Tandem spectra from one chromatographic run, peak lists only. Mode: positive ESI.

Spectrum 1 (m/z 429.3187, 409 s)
MZ, abundance [%]
145.0999, 9.4
173.9985, 8.9
190.9546, 8.3
191.1779, 5.3
231.1370, 6.5
233.1284, 7.5
240.0638, 6.6
310.8833, 7.8
354.0767, 10.6
371.1740, 5.3
400.0880, 5.4
429.3217, 100.0

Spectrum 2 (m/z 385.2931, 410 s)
MZ, abundance [%]
130.9601, 8.3
184.8784, 8.2
245.9344, 10.0
261.9986, 8.5
271.9660, 6.3
344.0724, 4.3
385.2969, 100.0

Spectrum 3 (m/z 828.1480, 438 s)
MZ, abundance [%]
99.9964, 100.0
126.0694, 63.0
156.0756, 53.3
213.1119, 78.5
292.8506, 59.2
301.2200, 51.1
312.7562, 43.0
327.1938, 55.5
330.1858, 53.3
331.2004, 37.8
364.2441, 44.5
386.8405, 54.1
524.2665, 62.2
524.3255, 44.5
542.9537, 41.5
547.6819, 46.7
554.0177, 45.2
555.0326, 44.5
578.5038, 39.3
632.9969, 40.7
678.2759, 56.3
824.5397, 43.0

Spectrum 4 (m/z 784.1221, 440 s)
MZ, abundance [%]
116.9164, 7.4
158.9093, 14.1
169.0852, 26.1
195.0010, 10.2
198.9475, 9.6
256.8234, 9.2
287.1655, 9.6
291.0605, 15.7
312.9504, 14.2
354.7859, 13.7
420.0261, 8.1
427.2445, 13.7
474.3745, 9.4
498.1387, 13.5
629.0636, 10.7
663.3102, 11.1
690.9840, 9.1
709.0635, 14.1
726.0086, 9.6
733.3011, 10.2
743.0430, 11.1
784.1172, 100.0

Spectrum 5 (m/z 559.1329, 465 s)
MZ, abundance [%]
211.0857, 8.8
223.0560, 8.8
223.0750, 10.5
224.0611, 10.2
225.0642, 15.1
226.0350, 6.8
227.0568, 18.5
268.9964, 14.1
286.0159, 11.0
287.0096, 6.6
289.0099, 7.8
299.0589, 11.0
301.0555, 19.7
301.2123, 13.1
314.9431, 8.7
317.2299, 9.1
417.1970, 10.0
439.8173, 9.0
443.0497, 10.8
553.0405, 6.9
557.3051, 7.9
559.1312, 100.0

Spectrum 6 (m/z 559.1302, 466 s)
MZ, abundance [%]
208.0341, 13.9
223.0588, 7.9
226.0419, 16.3
227.0490, 11.1
253.1037, 6.9
269.2893, 8.9
279.9844, 11.7
301.0591, 9.4
355.1797, 4.8
357.0754, 10.0
360.1906, 6.5
392.9919, 6.9
402.8492, 7.8
477.2505, 9.2
559.1270, 100.0

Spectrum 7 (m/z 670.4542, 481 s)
MZ, abundance [%]
132.1166, 12.1
175.1311, 16.3
175.8147, 10.5
207.0322, 9.6
256.8165, 7.5
263.1032, 8.6
340.7725, 9.8
384.9302, 10.5
393.2931, 14.7
412.2645, 13.3
440.2624, 11.1
441.2465, 10.9
503.6795, 12.1
544.6388, 14.9
560.1314, 9.6
570.4351, 11.6
593.9941, 12.1
603.3996, 11.6
622.0351, 23.9
622.2660, 8.6
668.2354, 8.4
670.4626, 100.0

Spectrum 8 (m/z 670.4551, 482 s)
MZ, abundance [%]
162.0571, 13.0
171.1016, 11.2
175.1309, 14.8
184.8850, 8.6
210.0722, 11.2
249.9867, 9.6
257.8770, 12.2
284.2789, 11.5
333.2862, 21.9
334.2610, 16.4
385.2445, 9.6
422.2069, 10.9
473.3354, 11.7
474.2762, 9.1
475.0497, 9.8
504.6844, 9.4
508.9180, 11.2
540.0094, 8.6
555.3273, 12.4
622.0397, 45.2
628.4143, 11.2
670.4570, 100.0

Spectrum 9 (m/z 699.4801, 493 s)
MZ, abundance [%]
107.0875, 24.0
200.9521, 9.4
322.1369, 6.4
333.9339, 12.5
356.1462, 8.2
364.2154, 10.3
375.8262, 9.2
414.2110, 12.2
415.2926, 19.7
432.3532, 13.5
444.7103, 9.6
463.3365, 10.1
534.1380, 15.0
566.2206, 7.5
600.9666, 11.4
603.5079, 7.9
653.1857, 18.0
659.0433, 16.3
688.9741, 6.0
697.3533, 5.8
699.4766, 100.0

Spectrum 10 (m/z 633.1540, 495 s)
MZ, abundance [%]
95.0922, 9.5
109.0979, 9.8
121.0973, 8.8
150.0433, 6.3
167.0508, 6.7
208.0388, 7.5
223.0627, 5.3
225.0666, 7.6
227.0480, 8.7
275.1594, 5.0
299.0578, 6.6
300.0666, 6.2
300.8838, 10.0
302.0600, 6.4
309.0267, 6.6
351.2675, 5.4
358.0648, 5.3
380.2114, 7.5
448.9771, 5.3
493.4218, 26.7
494.4413, 7.8
633.1537, 100.0

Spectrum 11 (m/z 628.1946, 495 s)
MZ, abundance [%]
154.0878, 14.3
167.0530, 26.0
205.0108, 16.2
207.0379, 14.9
217.0286, 15.2
223.0648, 71.1
224.0694, 14.9
225.0527, 25.7
239.0976, 17.0
266.9971, 34.6
268.0030, 17.6
281.0503, 33.6
285.0066, 81.0
299.0616, 80.0
300.0742, 26.3
302.9938, 18.9
341.0304, 16.0
355.0759, 100.0
356.0706, 49.4
357.0724, 40.8
360.0282, 17.6
374.0796, 17.3

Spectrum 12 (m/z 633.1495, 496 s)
MZ, abundance [%]
121.1004, 4.1
211.1485, 3.2
221.0739, 3.3
224.0635, 3.0
225.0300, 2.8
225.0662, 6.5
270.9735, 2.8
282.0594, 2.9
284.8312, 3.0
285.0056, 5.7
286.0203, 4.0
299.0572, 5.6
301.0642, 6.3
357.0731, 10.1
358.0731, 3.0
359.0634, 3.9
361.0282, 3.0
373.1026, 4.5
431.0891, 2.9
432.0836, 3.2
493.4291, 5.8
633.1484, 100.0

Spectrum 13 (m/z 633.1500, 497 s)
MZ, abundance [%]
109.1032, 5.4
138.1363, 5.3
223.0729, 6.7
225.0608, 6.7
226.0644, 3.6
237.2110, 5.0
269.0093, 4.4
282.0421, 3.9
285.0074, 8.4
287.0063, 5.9
357.0744, 9.4
359.0784, 6.7
420.6886, 3.8
462.9812, 4.6
463.0572, 4.6
486.2582, 4.9
493.4294, 5.8
494.4089, 3.3
495.4371, 6.0
631.3646, 4.1
631.5162, 4.6
633.1505, 100.0

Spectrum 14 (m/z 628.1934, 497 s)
MZ, abundance [%]
207.0281, 19.7
223.0640, 45.0
224.0692, 21.0
225.0450, 11.4
225.0758, 13.8
265.0215, 11.9
267.0139, 20.0
281.0494, 36.3
283.0294, 9.8
285.0078, 35.3
286.0092, 14.0
299.0648, 53.8
300.0540, 12.4
333.9969, 11.4
341.0167, 30.9
355.0683, 100.0
356.0306, 10.6
356.0773, 17.1
357.0642, 13.2
359.0354, 9.6
371.1084, 14.0
410.0258, 10.6

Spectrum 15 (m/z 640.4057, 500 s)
MZ, abundance [%]
121.0052, 12.4
127.0743, 17.6
137.0114, 16.6
171.0987, 14.2
177.1711, 9.7
244.8475, 12.6
352.8243, 14.4
376.2472, 12.8
424.8232, 14.2
429.1479, 13.0
475.0416, 15.6
476.1831, 9.2
491.3740, 9.5
525.2488, 9.5
532.8990, 14.4
577.1811, 9.2
611.3962, 11.9
617.4014, 9.4
623.1836, 11.9
637.1545, 19.1
638.1211, 14.2
640.4074, 100.0

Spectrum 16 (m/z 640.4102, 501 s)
MZ, abundance [%]
155.0193, 16.7
162.8969, 12.0
184.8871, 11.6
208.9449, 18.7
241.8713, 10.2
284.8246, 16.9
285.8122, 14.1
292.0478, 11.4
294.9302, 11.2
301.1383, 16.7
313.2719, 6.8
327.3311, 6.4
335.2609, 8.8
425.7342, 10.2
465.8710, 12.6
475.1709, 16.1
475.2807, 6.4
533.3259, 12.0
558.2241, 13.9
631.3962, 11.0
637.1387, 17.1
640.4146, 100.0

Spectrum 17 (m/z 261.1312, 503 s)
MZ, abundance [%]
115.9652, 4.6
149.1060, 8.2
165.1127, 11.4
178.0989, 14.6
184.8923, 8.1
191.8858, 6.8
216.1208, 12.5
261.1328, 100.0

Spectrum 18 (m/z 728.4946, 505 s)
MZ, abundance [%]
153.1214, 13.5
174.0758, 9.8
174.7966, 10.4
195.0365, 10.4
239.0924, 7.9
252.8774, 6.6
284.8151, 9.5
290.8209, 7.6
339.1103, 10.1
342.7717, 6.6
365.8083, 10.0
386.9750, 6.1
399.1871, 6.9
500.0546, 15.0
584.2885, 8.4
607.3776, 7.7
645.9953, 8.8
663.2759, 6.3
684.0247, 6.1
718.2366, 7.7
725.3964, 15.6
728.5003, 100.0

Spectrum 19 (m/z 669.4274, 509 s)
MZ, abundance [%]
95.0898, 22.4
177.9803, 9.7
184.8839, 9.0
203.1301, 11.3
215.0811, 11.5
226.1240, 9.6
276.9338, 13.4
361.7801, 13.6
416.9528, 13.0
477.9858, 11.0
501.1350, 12.3
535.0291, 15.1
548.4930, 14.1
613.2599, 8.5
622.0286, 42.3
622.9627, 11.5
623.0261, 40.2
624.0580, 8.9
635.1072, 9.7
665.4249, 10.1
667.4199, 10.1
669.4266, 100.0

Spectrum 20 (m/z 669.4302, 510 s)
MZ, abundance [%]
191.8997, 11.2
206.8939, 12.4
220.8601, 11.2
243.0000, 15.1
245.1136, 15.1
284.8103, 17.2
287.9656, 12.0
330.2468, 14.5
330.9352, 12.7
331.8881, 11.8
343.7666, 13.1
385.7361, 11.4
508.4435, 13.3
583.8975, 12.2
620.1951, 10.0
621.9540, 22.0
622.0348, 82.8
623.0197, 32.6
667.2491, 13.9
667.3395, 21.4
667.5825, 13.1
669.4235, 100.0

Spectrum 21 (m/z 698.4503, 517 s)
MZ, abundance [%]
232.0607, 10.1
233.1798, 7.7
242.8421, 5.4
287.1836, 14.9
364.9760, 5.7
366.9954, 10.7
371.0999, 18.5
419.0769, 12.3
443.1687, 8.5
448.7064, 10.2
529.4177, 7.2
551.1404, 8.5
564.1565, 9.1
583.3501, 7.7
589.4754, 13.9
598.2902, 13.4
599.4960, 11.0
617.3914, 14.4
647.3662, 6.7
675.9329, 9.9
681.0812, 6.1
698.4410, 100.0

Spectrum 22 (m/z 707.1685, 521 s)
MZ, abundance [%]
117.0892, 5.3
123.1167, 3.7
191.9068, 3.9
224.0558, 6.0
225.0446, 5.5
226.0574, 4.6
226.0893, 4.4
268.9966, 4.1
283.0257, 4.8
284.8158, 5.3
299.0642, 4.6
301.0638, 5.6
334.0446, 4.5
343.0602, 5.0
357.0717, 4.3
359.0178, 5.5
361.0143, 5.2
371.1053, 3.7
411.1167, 4.0
435.0071, 4.2
492.0523, 5.1
707.1694, 100.0

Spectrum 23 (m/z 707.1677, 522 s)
MZ, abundance [%]
149.0516, 2.9
198.9736, 2.5
225.0596, 3.9
267.9981, 2.6
268.9991, 3.2
281.0467, 2.7
282.0105, 2.2
283.0497, 2.6
285.0077, 3.6
299.0591, 2.8
301.0639, 4.5
302.0454, 2.2
343.7850, 2.2
356.0661, 2.8
357.0783, 7.8
359.0294, 3.1
360.0239, 3.1
361.0316, 3.1
363.0233, 2.5
371.0970, 2.6
431.0917, 6.0
707.1689, 100.0

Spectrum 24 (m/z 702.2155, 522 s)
MZ, abundance [%]
150.0468, 7.3
223.0638, 41.3
225.0440, 17.7
226.0467, 8.4
267.0006, 12.6
281.0505, 11.2
284.8141, 9.3
285.0089, 35.2
297.0829, 7.3
299.0620, 35.6
341.0136, 24.6
355.0698, 100.0
356.0763, 29.6
357.0649, 28.2
359.0302, 35.4
360.0188, 14.0
361.0222, 7.8
371.1038, 16.8
429.0913, 20.3
430.0899, 15.6
445.1190, 11.4
698.9336, 7.5

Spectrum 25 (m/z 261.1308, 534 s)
MZ, abundance [%]
143.9390, 6.9
154.0792, 7.6
157.0662, 7.4
199.0967, 9.1
203.0592, 10.7
235.8673, 3.8
261.1308, 100.0

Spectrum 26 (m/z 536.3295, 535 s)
MZ, abundance [%]
161.1374, 18.0
253.0461, 67.6
254.0370, 10.9
271.0542, 21.5
282.2831, 15.1
290.7953, 14.6
309.1045, 100.0
310.1057, 45.0
334.0943, 15.5
363.1758, 15.5
364.8183, 11.3
365.1624, 87.9
366.1767, 29.5
381.7959, 12.8
408.7919, 28.1
421.2386, 27.2
451.7725, 11.3
466.0615, 16.3
489.3529, 12.6
521.3533, 12.3
533.2256, 16.7
533.3412, 12.5

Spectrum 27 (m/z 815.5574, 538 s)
MZ, abundance [%]
196.0082, 9.7
208.9001, 9.0
289.9496, 10.8
319.1240, 10.5
327.1414, 18.7
365.1876, 13.8
369.1213, 9.5
412.0664, 10.1
418.9980, 9.0
442.3229, 15.7
479.8334, 9.7
482.0987, 10.1
483.2444, 9.2
496.1670, 10.5
507.3310, 10.3
547.6301, 10.7
553.0129, 10.3
578.4366, 12.3
720.3098, 15.0
771.4884, 9.3
777.3314, 11.2
815.5499, 100.0

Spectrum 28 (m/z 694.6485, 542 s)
MZ, abundance [%]
165.0528, 18.1
184.8897, 14.3
185.0327, 13.7
190.9043, 100.0
194.9971, 24.3
196.0043, 24.9
197.0072, 39.0
284.8314, 13.0
333.2916, 12.0
358.2093, 15.5
360.8113, 9.6
361.9832, 17.7
380.9994, 9.6
396.9730, 11.2
519.4713, 10.2
521.4613, 19.3
525.2843, 12.5
550.2786, 11.6
637.0093, 10.6
645.6857, 25.3
679.2747, 9.4
691.4489, 10.0

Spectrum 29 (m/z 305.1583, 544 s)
MZ, abundance [%]
155.8700, 8.9
190.0528, 7.6
206.0932, 11.6
207.0694, 8.4
227.1745, 14.8
245.8873, 15.9
305.1552, 100.0

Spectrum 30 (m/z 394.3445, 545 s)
MZ, abundance [%]
116.8716, 7.6
118.0676, 7.0
142.9400, 11.6
221.1580, 9.9
225.0224, 13.6
322.2483, 33.6
336.2200, 16.7
340.0474, 9.9
394.3419, 100.0

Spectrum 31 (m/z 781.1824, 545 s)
MZ, abundance [%]
149.0254, 5.9
162.9032, 6.9
167.0649, 5.5
209.1564, 5.7
226.0409, 5.2
261.2314, 5.2
281.0475, 7.5
285.0093, 5.9
299.0605, 8.6
302.0529, 5.6
337.1125, 5.8
342.0876, 8.3
355.0683, 21.0
356.0710, 12.1
357.0622, 7.2
359.0685, 7.6
360.0237, 6.5
417.0264, 5.6
430.0907, 5.5
446.1253, 6.8
504.1031, 5.8
781.1870, 100.0

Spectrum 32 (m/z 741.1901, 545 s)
MZ, abundance [%]
149.0451, 37.5
167.0570, 17.7
195.0024, 14.4
225.0378, 17.4
239.0924, 43.3
281.0496, 48.6
282.0502, 13.5
283.0494, 10.5
285.0107, 16.3
299.0605, 100.0
300.0616, 37.4
301.0551, 12.1
341.0192, 13.7
342.0168, 23.3
345.9881, 13.4
355.0644, 16.0
356.0699, 18.5
359.0310, 59.0
361.0136, 10.5
415.0381, 30.0
416.0327, 11.4
429.0871, 17.5

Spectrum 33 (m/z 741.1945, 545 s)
MZ, abundance [%]
147.0664, 18.4
149.0446, 30.5
167.0584, 38.9
195.0011, 22.3
221.0891, 18.4
225.0433, 26.6
239.0919, 41.5
281.0504, 86.8
299.0630, 100.0
301.0589, 21.1
326.9721, 28.2
341.0195, 53.4
342.0194, 26.2
345.9725, 21.4
359.0277, 72.5
360.0239, 21.5
361.0241, 28.5
400.9861, 18.2
415.0353, 32.3
416.0416, 19.8
429.0904, 26.6
430.0919, 20.4

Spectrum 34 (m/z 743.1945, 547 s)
MZ, abundance [%]
147.0640, 17.4
149.0437, 47.6
167.0530, 19.7
168.0607, 17.0
180.8737, 18.8
195.0040, 100.0
211.0860, 22.2
241.9834, 19.3
281.0469, 43.5
284.0446, 20.9
299.0566, 60.3
300.0687, 18.8
301.0616, 30.2
341.0086, 25.0
344.9747, 17.2
355.0726, 21.5
361.0276, 27.1
407.2039, 16.8
473.2585, 18.6
547.4697, 19.3
554.9366, 22.2
741.4759, 32.3

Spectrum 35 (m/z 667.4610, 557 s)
MZ, abundance [%]
109.1027, 20.9
111.1135, 17.8
125.1016, 9.9
150.1113, 15.4
162.9087, 14.2
169.1985, 13.4
230.0947, 11.7
237.1420, 16.0
239.2468, 12.2
257.2050, 11.7
257.2321, 11.2
287.2766, 10.5
360.2514, 11.2
366.9345, 11.8
495.4393, 100.0
496.4396, 22.8
497.2710, 12.0
497.4371, 11.7
567.2680, 17.3
568.4557, 10.5
622.0320, 47.3
623.0286, 11.5

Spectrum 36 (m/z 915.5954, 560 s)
MZ, abundance [%]
232.0635, 7.6
242.0701, 5.4
269.8944, 6.9
316.0904, 8.2
340.9933, 5.3
375.2906, 5.8
394.1343, 6.5
407.9505, 5.7
419.9391, 6.0
422.8862, 6.9
423.1217, 5.8
441.2737, 6.0
469.2028, 8.0
511.0303, 6.0
521.3428, 5.8
621.4566, 5.9
646.3643, 6.0
674.3770, 6.2
706.6464, 7.4
713.0093, 5.4
748.3406, 6.1
915.5965, 100.0

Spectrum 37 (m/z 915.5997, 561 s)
MZ, abundance [%]
194.0457, 5.3
199.9970, 4.3
254.1624, 5.8
262.0360, 7.9
297.1216, 6.8
311.1213, 6.1
369.0526, 5.5
436.3888, 6.2
448.9368, 5.5
453.1455, 6.7
489.3449, 4.5
547.4869, 5.9
574.8273, 5.2
582.2961, 5.9
583.9886, 5.3
592.0533, 4.3
645.3402, 9.5
645.3818, 5.5
646.3774, 4.5
673.3782, 4.3
827.3432, 4.9
915.6039, 100.0

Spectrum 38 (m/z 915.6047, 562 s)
MZ, abundance [%]
242.2856, 13.6
328.8336, 9.2
329.8706, 9.3
344.1824, 6.7
345.7456, 7.0
358.8228, 8.4
361.0337, 11.2
370.7907, 7.0
409.8103, 6.8
412.9801, 8.5
414.0928, 11.2
474.3854, 7.9
534.0190, 7.9
645.4344, 8.4
707.0939, 6.9
745.4178, 8.6
750.4454, 6.9
770.3127, 8.4
812.9899, 7.3
876.9996, 14.6
877.9919, 7.8
915.5991, 100.0

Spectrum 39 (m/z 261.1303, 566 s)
MZ, abundance [%]
147.0747, 7.5
174.0134, 12.0
201.0659, 3.8
212.8605, 6.2
220.1163, 5.1
229.1323, 11.7
261.1317, 100.0

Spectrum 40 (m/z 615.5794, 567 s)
MZ, abundance [%]
136.0901, 8.7
142.0598, 16.3
203.1472, 13.6
248.9399, 15.3
257.1260, 14.3
298.9344, 18.1
387.0120, 11.3
423.1428, 8.7
449.8936, 5.4
456.3219, 10.1
549.9693, 13.7
558.0452, 5.7
612.5616, 7.3
615.5881, 100.0

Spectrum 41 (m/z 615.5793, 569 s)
MZ, abundance [%]
190.8983, 7.5
207.0772, 7.4
279.9598, 6.3
331.9492, 7.1
357.1776, 3.4
407.0801, 5.7
427.2414, 8.5
444.3873, 7.7
535.0046, 4.4
539.9766, 8.6
612.3979, 6.1
615.5745, 100.0

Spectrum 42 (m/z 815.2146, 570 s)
MZ, abundance [%]
147.0648, 30.0
167.0599, 19.0
170.0765, 17.5
217.1215, 17.8
221.0847, 30.4
222.0919, 18.2
225.0446, 31.9
239.0984, 50.8
241.0977, 21.6
267.9937, 20.1
281.0484, 41.4
285.0095, 27.7
299.0661, 79.5
301.0742, 18.0
313.1607, 17.2
326.9612, 16.2
341.0203, 18.2
355.0255, 16.2
355.0705, 100.0
356.0712, 31.2
359.0269, 30.0
415.0407, 24.6

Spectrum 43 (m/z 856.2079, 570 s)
MZ, abundance [%]
151.0534, 5.4
192.9009, 9.7
195.0054, 15.0
223.0625, 11.0
227.0125, 5.1
242.0771, 4.6
269.9905, 4.9
281.0482, 14.3
282.0390, 5.3
286.0056, 6.7
300.0789, 6.2
343.0136, 5.9
345.0166, 7.3
355.0713, 15.4
356.0652, 5.2
357.0752, 11.2
358.0667, 6.1
377.1686, 5.3
480.7142, 5.0
689.4254, 7.2
712.4357, 4.7
856.1971, 100.0

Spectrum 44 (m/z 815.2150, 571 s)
MZ, abundance [%]
147.0661, 21.4
150.0423, 11.3
207.0298, 11.8
221.0879, 29.7
222.0873, 15.5
225.0381, 14.2
239.0940, 65.0
241.0976, 10.6
266.9961, 15.1
281.0473, 25.7
285.0090, 11.5
286.0125, 14.9
299.0605, 57.2
301.0599, 17.4
341.0179, 26.6
355.0705, 100.0
356.0730, 29.5
357.0704, 15.6
359.0309, 27.1
360.0305, 15.6
400.9909, 11.4
415.0359, 27.8

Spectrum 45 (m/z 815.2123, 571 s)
MZ, abundance [%]
167.0563, 18.0
221.0853, 17.5
225.0558, 21.4
239.0900, 34.8
266.9987, 29.1
267.9907, 15.0
281.0516, 19.6
287.0120, 17.3
295.1078, 13.7
299.0596, 17.7
301.0521, 19.8
326.9635, 17.2
328.9602, 17.2
341.0163, 19.1
342.0177, 20.1
355.0728, 100.0
356.0662, 14.2
357.0659, 13.7
358.0525, 13.4
359.0318, 33.0
498.7540, 13.6
629.2558, 16.5

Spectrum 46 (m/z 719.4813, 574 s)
MZ, abundance [%]
97.1040, 11.9
111.0890, 10.1
111.1356, 9.1
120.0804, 10.8
125.0953, 9.6
135.1180, 23.5
155.0144, 11.8
176.9927, 9.7
190.8948, 10.6
195.0032, 13.4
196.0058, 8.9
209.1982, 9.3
219.2125, 11.5
237.2138, 15.9
311.2552, 23.1
312.2657, 9.8
321.2576, 10.2
475.6542, 9.9
547.4734, 100.0
548.4711, 39.7
549.2299, 9.8
549.4888, 22.5

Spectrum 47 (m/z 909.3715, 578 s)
MZ, abundance [%]
167.1427, 10.5
195.0023, 100.0
237.2243, 14.6
284.8145, 11.6
355.0751, 14.6
403.7541, 14.8
473.0346, 10.6
473.0932, 9.9
482.6629, 17.1
497.8294, 13.9
547.4808, 14.3
577.4171, 11.6
617.2659, 9.6
665.4061, 10.9
682.2738, 11.1
737.4268, 10.6
741.4628, 33.7
742.4772, 31.0
743.5035, 13.3
763.4417, 10.0
765.4443, 10.6
827.0392, 10.9

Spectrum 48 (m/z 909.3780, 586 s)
MZ, abundance [%]
125.0265, 12.9
195.0031, 100.0
197.0063, 10.7
231.8578, 9.1
274.9257, 13.7
317.9134, 13.0
338.9576, 16.0
443.0488, 10.2
471.0714, 15.5
547.4723, 17.3
552.9739, 8.8
568.7735, 9.4
569.4683, 17.1
614.4943, 10.4
715.3450, 9.9
741.4626, 19.8
741.5372, 9.4
742.4653, 9.3
763.4376, 24.6
764.4686, 10.5
833.5429, 12.2
907.5776, 9.1

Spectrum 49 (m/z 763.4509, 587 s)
MZ, abundance [%]
115.9632, 13.4
198.9745, 100.0
210.9670, 11.3
241.0903, 8.0
257.1128, 11.0
284.9650, 10.4
302.0678, 10.6
331.1503, 8.8
344.9071, 7.7
358.3293, 14.0
361.8372, 7.6
371.0000, 8.3
439.7552, 8.8
487.2485, 8.5
495.4633, 9.2
502.0306, 9.8
518.9747, 10.5
523.4857, 8.8
547.4657, 27.0
548.4701, 7.7
585.5709, 10.5
763.4484, 91.5

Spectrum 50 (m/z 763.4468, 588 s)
MZ, abundance [%]
140.9991, 10.0
147.1711, 11.7
198.9773, 100.0
199.9794, 24.4
216.9838, 13.9
265.2440, 16.3
266.0477, 14.1
291.1568, 9.8
299.1989, 16.6
311.2555, 18.6
337.1286, 9.3
424.1278, 8.5
487.2412, 12.9
490.0741, 8.8
491.2173, 12.0
496.1654, 10.2
509.2300, 22.9
510.2267, 16.1
547.4683, 47.0
548.4781, 17.1
558.3490, 10.1
763.4461, 87.6

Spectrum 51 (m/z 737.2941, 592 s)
MZ, abundance [%]
151.1524, 10.5
163.0185, 7.2
195.0034, 100.0
198.9749, 11.9
216.9915, 7.8
219.1729, 15.2
334.0804, 7.8
348.2697, 7.9
355.0708, 7.4
457.2560, 27.8
487.2455, 18.1
498.2721, 8.0
510.3273, 7.6
546.4650, 7.3
547.4692, 48.9
548.4739, 10.9
569.3804, 79.9
569.4476, 23.8
570.3826, 16.2
571.3731, 16.7
734.4984, 7.4
735.4687, 21.4

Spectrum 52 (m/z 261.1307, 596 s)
MZ, abundance [%]
115.9654, 6.2
120.0792, 7.4
135.9704, 6.5
174.9986, 11.0
183.0902, 6.7
186.8770, 9.1
191.9034, 8.7
212.8674, 10.5
219.1422, 9.9
232.1713, 5.9
246.9038, 11.5
255.8819, 5.8
259.1916, 11.2
261.1346, 100.0

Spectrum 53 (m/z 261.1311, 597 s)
MZ, abundance [%]
116.9700, 7.8
117.9613, 6.1
132.9840, 6.4
143.9674, 5.8
176.9963, 6.4
183.0911, 6.7
189.9984, 6.2
194.8689, 8.6
210.8851, 4.6
211.8852, 6.8
217.8822, 8.2
220.8666, 5.1
230.8661, 7.1
246.8970, 3.4
261.1304, 100.0

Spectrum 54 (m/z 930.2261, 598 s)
MZ, abundance [%]
198.9825, 22.0
209.0142, 12.6
223.0652, 29.7
225.0386, 13.0
239.0954, 13.7
299.0632, 19.4
343.0121, 15.4
355.0724, 44.2
356.0698, 57.9
357.0697, 40.1
358.0615, 24.0
359.0285, 34.2
361.0227, 22.1
371.0933, 23.4
372.1021, 24.1
373.0960, 32.4
430.0791, 14.7
431.0825, 17.4
445.1176, 15.4
763.4423, 84.7
764.4579, 12.8
930.2139, 100.0

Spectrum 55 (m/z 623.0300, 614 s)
MZ, abundance [%]
99.9956, 8.9
125.9947, 11.7
269.9333, 12.8
311.9498, 9.9
329.9587, 9.3
331.9547, 17.8
351.9450, 10.1
353.9510, 13.4
373.9747, 13.4
393.9725, 35.1
395.9616, 9.7
413.9763, 29.9
415.9800, 17.6
455.9886, 19.7
457.9894, 8.1
475.9968, 34.3
477.9881, 46.2
540.0084, 100.0
541.0030, 18.8
558.0175, 56.7
621.4116, 9.3
623.0327, 96.5

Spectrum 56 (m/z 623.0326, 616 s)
MZ, abundance [%]
269.0599, 8.3
269.9304, 11.5
274.9323, 11.1
292.9362, 8.7
331.9512, 19.6
351.9643, 7.4
352.9485, 9.2
354.9405, 20.3
373.9641, 11.3
393.9731, 34.8
413.9707, 10.2
414.9510, 8.0
415.9722, 16.1
455.9932, 21.3
475.9919, 21.7
476.9952, 9.8
477.9881, 54.7
538.0014, 15.7
540.0042, 100.0
541.0068, 18.0
558.0168, 21.1
623.0324, 99.8

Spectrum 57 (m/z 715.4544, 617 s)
MZ, abundance [%]
97.1051, 19.0
123.1166, 12.9
140.0661, 10.2
150.9312, 10.9
191.1775, 11.0
195.0019, 100.0
196.0102, 17.0
198.9691, 11.0
210.0539, 11.2
223.0211, 14.9
249.0637, 16.6
280.9528, 11.4
385.1422, 11.0
429.1099, 10.7
433.1560, 12.7
440.8389, 11.9
482.0518, 11.7
495.4164, 11.4
521.4399, 11.5
543.4392, 10.5
547.4813, 14.6
657.4982, 12.4

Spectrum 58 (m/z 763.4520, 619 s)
MZ, abundance [%]
177.9944, 5.1
198.9735, 89.1
216.9802, 14.9
217.9839, 5.9
299.1876, 5.4
373.2905, 5.9
413.2103, 7.0
435.1824, 10.7
436.1899, 11.2
436.2201, 6.1
487.2410, 10.0
488.2362, 6.0
495.4506, 6.3
509.2469, 8.5
510.2334, 5.9
547.4789, 5.4
548.4706, 7.1
647.3409, 5.1
652.0667, 5.4
717.4221, 6.3
723.0969, 5.9
763.4517, 100.0

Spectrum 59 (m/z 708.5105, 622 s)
MZ, abundance [%]
198.9717, 9.9
200.9803, 10.0
238.0936, 7.2
257.2110, 6.9
409.4471, 8.0
429.2195, 6.9
433.1849, 7.3
439.2025, 12.0
495.2638, 72.2
496.2708, 33.1
551.3275, 96.2
552.3373, 32.2
553.3427, 12.8
607.3889, 100.0
608.3975, 36.1
609.4737, 6.8
663.4468, 76.2
664.4589, 19.4
665.4925, 7.6
668.0207, 7.0
706.5351, 7.0
708.5115, 8.3

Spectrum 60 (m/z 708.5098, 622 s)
MZ, abundance [%]
198.9714, 12.3
216.9841, 8.5
218.9570, 8.2
238.9039, 7.3
245.1426, 7.5
328.9726, 7.4
343.7854, 8.8
439.2088, 8.7
440.2121, 9.5
495.2687, 71.2
496.2688, 47.9
521.4625, 8.0
551.3287, 99.0
552.3260, 26.5
594.9778, 8.3
607.3870, 100.0
608.3961, 29.6
608.4987, 8.1
609.3973, 12.1
663.4510, 68.7
664.4527, 19.2
665.4573, 12.2

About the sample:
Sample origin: Vibrio coralliilyticus
Mass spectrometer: maXis
Material: bacterial culture
Treatment: monoculture
Method: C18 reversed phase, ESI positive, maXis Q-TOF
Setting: 20 °C
Dataset: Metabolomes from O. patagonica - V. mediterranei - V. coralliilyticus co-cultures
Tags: Coral, vibrio, Coral bleaching
